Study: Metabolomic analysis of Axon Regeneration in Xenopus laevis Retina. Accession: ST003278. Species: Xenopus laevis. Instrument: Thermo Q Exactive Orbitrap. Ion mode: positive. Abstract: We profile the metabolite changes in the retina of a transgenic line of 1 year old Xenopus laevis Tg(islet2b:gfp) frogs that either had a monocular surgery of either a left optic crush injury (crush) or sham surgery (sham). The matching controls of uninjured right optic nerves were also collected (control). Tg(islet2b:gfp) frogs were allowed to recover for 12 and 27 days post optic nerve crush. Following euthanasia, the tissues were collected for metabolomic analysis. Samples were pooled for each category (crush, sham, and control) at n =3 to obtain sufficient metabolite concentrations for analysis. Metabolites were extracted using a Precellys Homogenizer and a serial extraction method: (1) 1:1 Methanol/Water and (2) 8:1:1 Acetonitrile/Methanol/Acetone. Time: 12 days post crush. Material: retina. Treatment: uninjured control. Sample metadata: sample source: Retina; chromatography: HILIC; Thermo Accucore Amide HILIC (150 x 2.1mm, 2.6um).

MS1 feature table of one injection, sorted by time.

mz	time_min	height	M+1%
182.1902	1.30	5.2e5	-
449.2868	1.30	5.2e5	-
444.3308	1.30	5.2e5	-
299.3054	1.30	5.2e5	-
437.2352	1.30	5.2e5	-
203.1754	1.30	5.1e5	-
458.1444	1.30	5.1e5	-
445.3131	1.30	5.0e5	-
527.2742	1.30	5.0e5	-
328.2324	1.30	5.0e5	-
453.1669	1.30	4.9e5	-
399.3077	1.30	4.9e5	-
270.2789	1.30	4.9e5	-
597.3394	1.30	4.8e5	-
366.2917	1.30	4.8e5	-
564.3582	1.30	4.8e5	-
399.2502	1.30	4.7e5	33
644.4934	1.30	4.7e5	42
401.2870	1.30	4.7e5	-
342.1015	1.30	4.6e5	-
631.3005	1.30	4.5e5	-
553.3132	1.30	4.4e5	-
587.2742	1.30	4.4e5	-
116.1072	1.30	4.4e5	-
240.1803	1.30	4.3e5	-
366.3209	1.30	4.3e5	-
380.3365	1.30	4.2e5	-
146.9803	1.30	4.2e5	-
503.3547	1.30	4.2e5	-
101.1078	1.30	4.2e5	-
233.0784	1.30	4.1e5	-
483.2479	1.30	4.1e5	-
69.0455	1.30	4.1e5	-
575.4124	1.30	4.0e5	-
221.0741	1.30	4.0e5	-
453.2090	1.30	4.0e5	-
581.3654	1.30	4.0e5	-
641.3656	1.30	4.0e5	-
91.0546	1.30	4.0e5	-
271.2742	1.30	3.9e5	-
352.1819	1.30	3.8e5	-
338.2604	1.30	3.8e5	-
517.3705	1.30	3.8e5	-
342.3363	1.30	3.7e5	-
742.4490	1.30	3.7e5	48
405.0528	1.30	3.7e5	-
368.4247	1.30	3.7e5	-
111.0919	1.30	3.7e5	-
473.2641	1.30	3.7e5	39
702.5353	1.30	3.6e5	40
270.3151	1.30	3.6e5	-
674.5040	1.30	3.6e5	-
385.2920	1.30	3.6e5	-
258.2788	1.30	3.6e5	-
540.4253	1.30	3.6e5	47
331.2087	1.30	3.5e5	-
330.3150	1.30	3.5e5	-
616.4621	1.30	3.5e5	-
675.3267	1.30	3.5e5	-
372.2586	1.30	3.5e5	-
547.3599	1.30	3.5e5	43
374.3412	1.30	3.4e5	-
489.3393	1.30	3.4e5	-
352.3053	1.30	3.3e5	-
615.3265	1.30	3.3e5	-
752.5148	1.30	3.3e5	-
251.1851	1.30	3.3e5	-
591.3862	1.30	3.3e5	-
547.3810	1.30	3.3e5	-
685.3917	1.30	3.3e5	-
519.3289	1.30	3.3e5	-
533.3445	1.30	3.2e5	-
231.1271	1.30	3.2e5	-
688.5196	1.30	3.2e5	44
164.0400	1.30	3.1e5	-
371.2764	1.30	3.1e5	-
302.2840	1.30	3.1e5	-
549.3394	1.30	3.1e5	-
160.1332	1.30	3.1e5	-
561.3967	1.30	3.0e5	-
97.0765	1.30	3.0e5	-
127.1231	1.30	3.0e5	-
625.3914	1.30	3.0e5	-
285.3278	1.30	3.0e5	-
547.2794	1.30	2.9e5	-
153.1386	1.30	2.9e5	-
461.3479	1.30	2.9e5	-
495.0899	1.30	2.9e5	-
416.2847	1.30	2.9e5	-
479.3587	1.30	2.8e5	-
496.4200	1.30	2.8e5	-
557.1786	1.30	2.8e5	-
503.3339	1.30	2.7e5	-
660.4883	1.30	2.7e5	-
481.2614	1.30	2.7e5	-
82.0531	1.30	2.7e5	-
148.0967	1.30	2.7e5	-
114.1280	1.30	2.7e5	-
659.3526	1.30	2.7e5	-
314.2167	1.30	2.6e5	-
577.3710	1.30	2.6e5	-
516.2949	1.30	2.6e5	-
540.4463	1.30	2.5e5	-
619.4383	1.30	2.5e5	-
158.1539	1.30	2.5e5	-
312.3622	1.30	2.5e5	-
719.3527	1.30	2.4e5	-
608.3840	1.30	2.4e5	-
405.2607	1.30	2.4e5	-
148.9934	1.30	2.4e5	-
477.3429	1.30	2.4e5	-
732.5455	1.30	2.4e5	-
509.2869	1.30	2.4e5	-
475.3026	1.30	2.4e5	-
439.2216	1.30	2.4e5	-
505.3132	1.30	2.3e5	-
704.5145	1.30	2.3e5	-
460.3108	1.30	2.3e5	-
591.4070	1.30	2.3e5	-
224.1855	1.30	2.3e5	-
434.2661	1.30	2.3e5	-
563.3550	1.30	2.3e5	-
449.3479	1.30	2.3e5	-
543.2480	1.30	2.3e5	-
605.4226	1.30	2.3e5	-
786.4756	1.30	2.3e5	-
489.3184	1.30	2.3e5	-
270.1907	1.30	2.2e5	-
452.3940	1.30	2.2e5	-
497.2353	1.30	2.2e5	-
357.2605	1.30	2.2e5	-
228.2320	1.30	2.2e5	-
173.0784	1.30	2.2e5	-
400.3051	1.30	2.2e5	-
121.9746	1.30	2.2e5	-
447.3825	1.30	2.1e5	-
763.3790	1.30	2.1e5	-
533.3653	1.30	2.1e5	-
607.3814	1.30	2.1e5	-
669.4177	1.30	2.0e5	-
272.2944	1.30	2.0e5	-
204.0590	1.30	2.0e5	-
659.5825	1.30	2.0e5	-
680.4794	1.30	2.0e5	-
71.0821	1.30	2.0e5	-
319.1724	1.30	1.9e5	-
718.5298	1.30	1.9e5	-
155.1541	1.30	1.9e5	-
350.3262	1.30	1.9e5	-
652.4106	1.30	1.9e5	-
296.2429	1.30	1.9e5	-
460.2540	1.30	1.9e5	-
202.1800	1.30	1.9e5	-
479.0952	1.30	1.9e5	-
762.5563	1.30	1.9e5	-
408.3680	1.30	1.9e5	-
422.3833	1.30	1.9e5	-
466.4096	1.30	1.9e5	-
698.5351	1.30	1.9e5	-
746.5613	1.30	1.9e5	-
590.4249	1.30	1.8e5	-
584.4721	1.30	1.8e5	-
367.1042	1.30	1.8e5	-
510.4358	1.30	1.8e5	-
90.0919	1.30	1.8e5	-
358.2430	1.30	1.8e5	-
511.0848	1.30	1.8e5	-
867.5247	1.30	1.7e5	-
635.4123	1.30	1.7e5	-
414.3361	1.30	1.7e5	-
444.3081	1.30	1.7e5	-
130.1591	1.30	1.7e5	-
558.1817	1.30	1.7e5	-
254.2840	1.30	1.7e5	-
281.1103	1.30	1.7e5	-
434.3120	1.30	1.7e5	-
568.4566	1.30	1.7e5	-
536.3643	1.30	1.7e5	-
368.3519	1.30	1.7e5	-
577.3916	1.30	1.7e5	-
621.3968	1.30	1.6e5	-
796.5403	1.30	1.6e5	-
525.2877	1.30	1.6e5	-
703.3786	1.30	1.6e5	-
452.3214	1.30	1.6e5	-
678.4777	1.30	1.6e5	-
499.2218	1.30	1.6e5	-
504.3371	1.30	1.6e5	-
243.1553	1.30	1.6e5	-
195.1492	1.30	1.6e5	-
790.5876	1.30	1.6e5	-
634.4515	1.30	1.6e5	-
776.5717	1.30	1.6e5	-
283.1749	1.30	1.6e5	-
748.5411	1.30	1.5e5	-
206.0765	1.30	1.5e5	-
368.2888	1.30	1.5e5	-
308.2428	1.30	1.5e5	-
459.3079	1.30	1.5e5	-
276.2685	1.30	1.5e5	-
529.2711	1.30	1.5e5	-
546.3993	1.30	1.5e5	-
708.5101	1.30	1.4e5	-
589.2713	1.30	1.4e5	-
628.4984	1.30	1.4e5	-
430.2426	1.44	1.2e6	-
105.1106	1.44	9.8e5	-
482.4041	1.44	7.1e5	29
87.1003	1.44	6.3e5	-
438.3781	1.44	5.6e5	27
454.3728	1.44	5.4e5	28
468.3885	1.44	5.2e5	28
614.4824	1.44	4.2e5	37
95.0608	1.44	3.8e5	-
219.0947	1.44	3.8e5	-
81.0453	1.44	3.1e5	-
123.0792	1.44	2.9e5	-
100.1124	1.44	2.8e5	-
415.3021	1.44	2.3e5	-
75.1004	1.44	1.9e5	-
69.0454	1.44	1.8e5	-
571.4596	1.44	1.6e5	-
429.3719	1.46	1.4e6	30
284.2062	1.46	1.3e6	16
212.1489	1.46	1.3e6	-
257.3027	1.46	1.3e6	6
460.2683	1.46	1.2e6	24
239.1485	1.46	1.1e6	13
393.2851	1.46	1.1e6	23
195.1225	1.46	1.0e6	-
220.0899	1.46	9.7e5	-
346.3097	1.46	9.4e5	-
488.3569	1.46	8.7e5	35
299.1206	1.46	8.7e5	21
240.1801	1.46	7.6e5	-
421.3164	1.46	7.4e5	34
328.2323	1.46	7.4e5	-
432.2373	1.46	7.4e5	25
179.0635	1.46	7.4e5	-
498.3990	1.46	6.9e5	-
458.1441	1.46	6.5e5	17
313.3206	1.46	6.1e5	14
411.1612	1.46	6.1e5	30
327.0725	1.46	5.8e5	15
268.2113	1.46	5.7e5	-
444.3308	1.46	5.5e5	-
424.3623	1.46	5.3e5	27
284.3389	1.46	5.1e5	-
394.3520	1.46	5.1e5	-
410.3468	1.46	5.0e5	-
173.1071	1.46	4.8e5	-
208.1176	1.46	4.8e5	-
387.0863	1.46	4.8e5	26
440.3572	1.46	4.7e5	22
285.2895	1.46	4.4e5	-
396.3312	1.46	4.1e5	-
271.2739	1.46	4.1e5	-
306.1598	1.46	4.0e5	-
468.4402	1.46	4.0e5	-
284.3240	1.46	3.9e5	-
299.3052	1.46	3.8e5	-
372.2583	1.46	3.8e5	-
380.3363	1.46	3.7e5	-
487.3595	1.46	3.6e5	-
443.3335	1.46	3.2e5	-
320.2941	1.46	3.1e5	-
203.1751	1.46	3.0e5	-
366.3207	1.46	3.0e5	-
285.3275	1.46	3.0e5	-
429.3179	1.46	2.8e5	-
334.3370	1.46	2.8e5	-
352.3051	1.46	2.7e5	-
301.2156	1.46	2.7e5	-
399.2498	1.46	2.6e5	-
284.3189	1.46	2.5e5	-
164.0399	1.46	2.5e5	-
314.2166	1.46	2.5e5	-
277.0772	1.46	2.4e5	-
571.2997	1.46	2.4e5	-
350.1858	1.46	2.3e5	-
398.2407	1.46	2.3e5	-
434.2659	1.46	2.2e5	-
283.1745	1.46	2.2e5	-
221.0739	1.46	2.0e5	-
401.2865	1.46	2.0e5	-
111.0919	1.46	2.0e5	-
445.3126	1.46	2.0e5	-
509.2865	1.46	1.9e5	-
296.2427	1.46	1.9e5	-
322.1343	1.46	1.8e5	-
540.4247	1.46	1.8e5	-
130.1590	1.46	1.8e5	-
408.3675	1.46	1.7e5	-
547.2791	1.46	1.7e5	-
206.0763	1.46	1.7e5	-
503.3543	1.46	1.7e5	-
543.4284	1.46	1.7e5	-
338.1490	1.46	1.7e5	-
114.1278	1.46	1.6e5	-
437.1926	1.46	1.6e5	-
659.3518	1.46	1.6e5	-
298.3460	1.46	1.5e5	-
479.2954	1.46	1.5e5	-
336.3102	1.46	1.4e5	-
372.0948	1.46	1.4e5	-
634.4508	1.46	1.4e5	-
654.3962	1.53	1.5e6	34
520.3315	1.53	1.4e6	21
349.1825	1.53	1.3e6	-
430.2425	1.53	1.3e6	18
346.3096	1.53	1.2e6	21
488.3569	1.53	1.2e6	27
522.3181	1.53	1.0e6	29
526.4301	1.53	1.0e6	27
698.4224	1.53	1.0e6	41
570.4562	1.53	9.9e5	30
664.4613	1.53	9.9e5	47
429.3717	1.53	9.9e5	30
393.2085	1.53	9.7e5	-
498.3987	1.53	9.2e5	31
482.4040	1.53	8.4e5	24
196.2056	1.53	8.4e5	-
512.4147	1.53	8.1e5	21
542.4248	1.53	8.1e5	33
371.0914	1.53	7.6e5	23
528.4093	1.53	7.6e5	-
556.4406	1.53	6.9e5	38
600.4665	1.53	6.9e5	31
614.4823	1.53	6.8e5	34
318.2785	1.53	6.7e5	-
365.1564	1.53	6.7e5	15
361.3648	1.53	6.7e5	-
564.3576	1.53	6.5e5	35
708.4877	1.53	6.4e5	43
279.0837	1.53	6.3e5	22
454.3727	1.53	6.2e5	25
387.0862	1.53	6.2e5	27
586.4510	1.53	6.1e5	57
468.3884	1.53	6.1e5	19
484.3832	1.53	6.0e5	31
409.1825	1.53	5.9e5	-
437.2348	1.53	5.8e5	26
438.3780	1.53	5.6e5	21
372.2582	1.53	5.5e5	-
284.3222	1.53	5.4e5	-
478.2919	1.53	5.4e5	31
742.4484	1.53	5.4e5	64
608.3836	1.53	5.3e5	-
348.3253	1.53	5.3e5	-
644.4927	1.53	5.2e5	23
440.3570	1.53	5.1e5	-
658.5083	1.53	5.0e5	25
416.2843	1.53	4.7e5	-
572.4354	1.53	4.7e5	-
477.3088	1.53	4.7e5	-
493.3124	1.53	4.5e5	25
630.4772	1.53	4.5e5	30
342.1010	1.53	4.5e5	-
132.0031	1.53	4.4e5	-
284.3388	1.53	4.3e5	-
752.5138	1.53	4.3e5	27
441.4121	1.53	4.0e5	-
453.2085	1.53	3.9e5	-
424.3622	1.53	3.9e5	-
242.2837	1.53	3.8e5	-
146.0186	1.53	3.7e5	-
410.3467	1.53	3.7e5	35
688.5191	1.53	3.6e5	-
331.2083	1.53	3.6e5	-
616.4617	1.53	3.6e5	36
411.1611	1.53	3.6e5	-
537.3386	1.53	3.6e5	39
460.3104	1.53	3.6e5	-
306.1597	1.53	3.5e5	-
327.0725	1.53	3.5e5	-
557.1783	1.53	3.4e5	-
527.2735	1.53	3.4e5	-
405.0524	1.53	3.3e5	18
474.2906	1.53	3.2e5	41
786.4748	1.53	3.2e5	65
338.2600	1.53	3.1e5	28
483.2474	1.53	3.1e5	-
495.0893	1.53	3.0e5	-
396.3311	1.53	3.0e5	-
334.3370	1.53	3.0e5	-
702.5343	1.53	2.9e5	-
481.2608	1.53	2.8e5	-
123.0791	1.53	2.8e5	-
597.3385	1.53	2.8e5	43
449.2863	1.53	2.8e5	-
590.4248	1.53	2.7e5	-
487.3595	1.53	2.7e5	-
270.3148	1.53	2.7e5	-
262.1336	1.53	2.7e5	-
443.3332	1.53	2.7e5	-
366.3206	1.53	2.7e5	-
553.3126	1.53	2.7e5	-
429.3177	1.53	2.6e5	-
584.4717	1.53	2.6e5	-
571.2996	1.53	2.5e5	-
